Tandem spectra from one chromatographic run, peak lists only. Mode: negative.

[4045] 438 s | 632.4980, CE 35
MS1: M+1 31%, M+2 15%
Mid (10 to 30%): 78.883	116.900	186.991
High (30 to 70%): 78.918	315.038	317.269	370.141	391.753	586.489
Top (over 70%): 632.497

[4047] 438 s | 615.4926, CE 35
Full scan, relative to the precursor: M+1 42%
High (30 to 70%): 92.946	131.080	282.839	312.057
Top (over 70%): 125.021

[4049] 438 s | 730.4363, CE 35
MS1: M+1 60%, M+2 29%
Low (up to 10%): 115.921	126.124	146.092	158.976	191.965	304.309	375.239	549.124	557.534	723.338
Mid (10 to 30%): 462.288	552.338	594.384
High (30 to 70%): 463.290	553.340	595.388
Top (over 70%): 685.439

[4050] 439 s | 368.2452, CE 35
Mid (10 to 30%): 72.944	137.817	362.656
High (30 to 70%): 296.097
Top (over 70%): 224.076	324.092

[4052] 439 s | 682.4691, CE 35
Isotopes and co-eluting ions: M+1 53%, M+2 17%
Low (up to 10%): 305.840	354.921	382.711	465.124	526.357
Mid (10 to 30%): 124.882
High (30 to 70%): 115.920
Top (over 70%): 100.933	158.974

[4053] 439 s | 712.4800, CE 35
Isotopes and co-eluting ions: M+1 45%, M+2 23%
Low (up to 10%): 100.133
Mid (10 to 30%): 107.006	322.364	371.288	410.227	689.716	694.626
High (30 to 70%): 115.921
Top (over 70%): 100.934	158.976

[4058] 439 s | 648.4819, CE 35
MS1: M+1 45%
Low (up to 10%): 100.946
Mid (10 to 30%): 204.246	441.296	480.297	526.462	612.392
Top (over 70%): 570.451

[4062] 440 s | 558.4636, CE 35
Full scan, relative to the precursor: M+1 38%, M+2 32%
Top (over 70%): 189.100	227.177	288.053	290.072	313.379

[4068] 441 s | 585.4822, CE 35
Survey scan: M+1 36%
High (30 to 70%): 104.956	105.042	110.849	134.066	137.117	154.915	157.927	227.973	386.411
Top (over 70%): 124.868	139.006

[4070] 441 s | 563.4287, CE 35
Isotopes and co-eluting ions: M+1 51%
Low (up to 10%): 76.957	86.868	100.933	115.920	118.939	158.975	164.084	167.046	192.078	239.292	249.149	323.047
Top (over 70%): 563.430

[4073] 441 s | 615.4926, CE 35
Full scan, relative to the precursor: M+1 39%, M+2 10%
Top (over 70%): 125.025	185.030	200.860	211.063	224.018	246.726	249.004	296.787	309.926	345.748	499.263	507.555	565.352

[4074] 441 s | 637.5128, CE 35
Top (over 70%): 85.879	94.925	94.990	134.001	156.147	196.031	374.777	414.706	454.678	514.343	619.054	630.176

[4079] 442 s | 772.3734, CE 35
Low (up to 10%): 115.920	128.895	149.033	170.985	204.923	247.919	277.805	293.967	352.066	376.364	489.323	512.395	694.277
Mid (10 to 30%): 100.933	158.974
High (30 to 70%): 462.284
Top (over 70%): 594.381	726.478

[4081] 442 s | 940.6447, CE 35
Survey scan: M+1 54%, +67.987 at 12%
Low (up to 10%): 100.078	117.933	161.942	179.939	185.864	221.063	221.151	307.365	363.313	385.849	451.317	901.499
Mid (10 to 30%): 241.011	259.021
Top (over 70%): 940.646

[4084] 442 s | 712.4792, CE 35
High (30 to 70%): 107.138	115.921	364.309	392.334
Top (over 70%): 100.933	158.975	304.914	645.859

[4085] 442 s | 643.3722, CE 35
High (30 to 70%): 107.131	113.992	130.945	174.956	229.108	239.044	244.181	264.166	417.937	503.563	545.601
Top (over 70%): 465.272	507.318	597.366

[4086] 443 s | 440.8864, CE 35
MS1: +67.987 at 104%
Low (up to 10%): 78.896	114.847	130.979	294.781
Mid (10 to 30%): 291.175
High (30 to 70%): 146.961
Top (over 70%): 174.955	304.912

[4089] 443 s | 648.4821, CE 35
High (30 to 70%): 85.060	95.101	182.921	196.999	245.007	316.261	489.069	612.394
Top (over 70%): 570.451

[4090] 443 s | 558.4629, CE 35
Top (over 70%): 118.921	173.970	178.231	180.891	212.096	291.257	424.302

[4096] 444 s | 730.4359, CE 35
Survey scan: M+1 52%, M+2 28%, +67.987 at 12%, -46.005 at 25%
Low (up to 10%): 100.933	117.092	138.938	151.160	158.976	245.231	455.530	523.779
Mid (10 to 30%): 462.288	552.340	594.383
High (30 to 70%): 463.290	553.341	595.388
Top (over 70%): 685.438

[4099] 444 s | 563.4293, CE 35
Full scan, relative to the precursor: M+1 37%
Low (up to 10%): 100.933	115.920	125.060	158.974	163.140	164.084	195.066	211.133	249.149	253.741	265.143	272.034	417.167	436.703	464.048
Top (over 70%): 563.429

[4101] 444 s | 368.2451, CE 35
Mid (10 to 30%): 83.990	90.101	136.919	167.193	191.195	240.804	332.298
High (30 to 70%): 199.045
Top (over 70%): 224.076	296.097	324.092

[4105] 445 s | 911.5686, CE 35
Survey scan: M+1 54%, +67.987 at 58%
Mid (10 to 30%): 372.882	391.738	690.538
High (30 to 70%): 715.574
Top (over 70%): 112.985

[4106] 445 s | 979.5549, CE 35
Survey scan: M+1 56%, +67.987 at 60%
Mid (10 to 30%): 119.866
High (30 to 70%): 214.947	272.094	450.531	833.239
Top (over 70%): 112.985

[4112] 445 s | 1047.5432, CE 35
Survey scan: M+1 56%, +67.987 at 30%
High (30 to 70%): 109.898	146.024	222.777	229.105	309.840	327.956	342.053	353.702	600.275	862.828
Top (over 70%): 112.985	248.957	985.455

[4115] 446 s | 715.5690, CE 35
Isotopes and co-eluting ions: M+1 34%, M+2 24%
Top (over 70%): 82.909	97.073	108.029	121.842	134.962	198.869	527.456	529.920	715.568

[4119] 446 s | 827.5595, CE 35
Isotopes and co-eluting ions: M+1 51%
Mid (10 to 30%): 93.971	97.049
High (30 to 70%): 107.129	154.145	187.029	195.019	237.011	472.227	521.898	603.649	697.897	701.657	729.729
Top (over 70%): 96.960

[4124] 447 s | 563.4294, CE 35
Mid (10 to 30%): 100.933	109.024	158.975	165.909	208.821	263.083	274.201	361.956
Top (over 70%): 563.429

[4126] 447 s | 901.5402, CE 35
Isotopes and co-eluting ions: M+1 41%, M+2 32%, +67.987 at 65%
High (30 to 70%): 100.072
Top (over 70%): 102.956	299.336	366.392	447.013	451.540

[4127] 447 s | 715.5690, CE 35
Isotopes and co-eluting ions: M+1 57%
High (30 to 70%): 84.081	335.113	445.091	657.971
Top (over 70%): 255.233

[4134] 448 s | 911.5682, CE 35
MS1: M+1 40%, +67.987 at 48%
Low (up to 10%): 93.126
Mid (10 to 30%): 116.111	119.869	123.929	144.989	154.876	168.816	180.971	212.233	270.142	310.163	782.184
High (30 to 70%): 715.570
Top (over 70%): 112.985

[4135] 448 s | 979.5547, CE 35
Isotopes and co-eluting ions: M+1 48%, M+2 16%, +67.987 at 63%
Mid (10 to 30%): 103.891	118.071	121.116	144.991	218.212	306.892	313.783	329.258
High (30 to 70%): 248.958	708.152
Top (over 70%): 112.985

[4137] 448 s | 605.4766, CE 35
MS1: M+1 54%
Mid (10 to 30%): 112.985	133.016	221.213	274.999	310.748	496.295	504.109
High (30 to 70%): 115.920
Top (over 70%): 100.933	158.975

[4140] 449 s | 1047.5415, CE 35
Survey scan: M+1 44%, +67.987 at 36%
High (30 to 70%): 121.882	139.057	183.938	230.138	239.107	248.959	272.732	290.728	293.120	364.871	396.907	540.731	735.736	883.342	894.737
Top (over 70%): 112.985

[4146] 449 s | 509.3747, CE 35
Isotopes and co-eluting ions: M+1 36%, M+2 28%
Mid (10 to 30%): 79.022	126.854	178.990	188.858	285.343	422.771
Top (over 70%): 174.955	304.912

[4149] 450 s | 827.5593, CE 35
Low (up to 10%): 112.124
Mid (10 to 30%): 109.003	112.985	168.042	320.818	342.655	506.900	506.953	668.922
Top (over 70%): 767.603

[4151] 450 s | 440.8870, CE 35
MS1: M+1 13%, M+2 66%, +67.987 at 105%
Low (up to 10%): 78.887	78.913	111.957	114.939	116.111	146.839	197.839	432.688
Mid (10 to 30%): 299.783
High (30 to 70%): 146.960
Top (over 70%): 174.955	304.912

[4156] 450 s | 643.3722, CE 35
Mid (10 to 30%): 90.909	95.894	124.963	136.107	150.990	173.115	187.079	258.154	264.849	266.721	328.980	381.681	413.248	453.869	460.782	463.271	479.000
High (30 to 70%): 465.271	507.319
Top (over 70%): 597.369

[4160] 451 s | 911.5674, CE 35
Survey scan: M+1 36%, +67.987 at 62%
Mid (10 to 30%): 97.102
High (30 to 70%): 122.055	136.848	138.126	203.985	231.128	276.328	394.378	450.066	514.413
Top (over 70%): 112.985	715.574

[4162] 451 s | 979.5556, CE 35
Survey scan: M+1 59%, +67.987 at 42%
High (30 to 70%): 112.985	121.855	135.170
Top (over 70%): 251.006	322.234	364.132	494.667	496.362	663.403	676.911	816.954	851.001	903.954	915.395

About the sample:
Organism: Homo sapiens
MS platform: Obitrap ID-X Tribrid
Time: 790 days post-mortem
Clinical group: deceased body donor
Material: tibial bone
Method: HILIC, negative ESI, metabolomics
Decomposition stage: Skeletonised
Data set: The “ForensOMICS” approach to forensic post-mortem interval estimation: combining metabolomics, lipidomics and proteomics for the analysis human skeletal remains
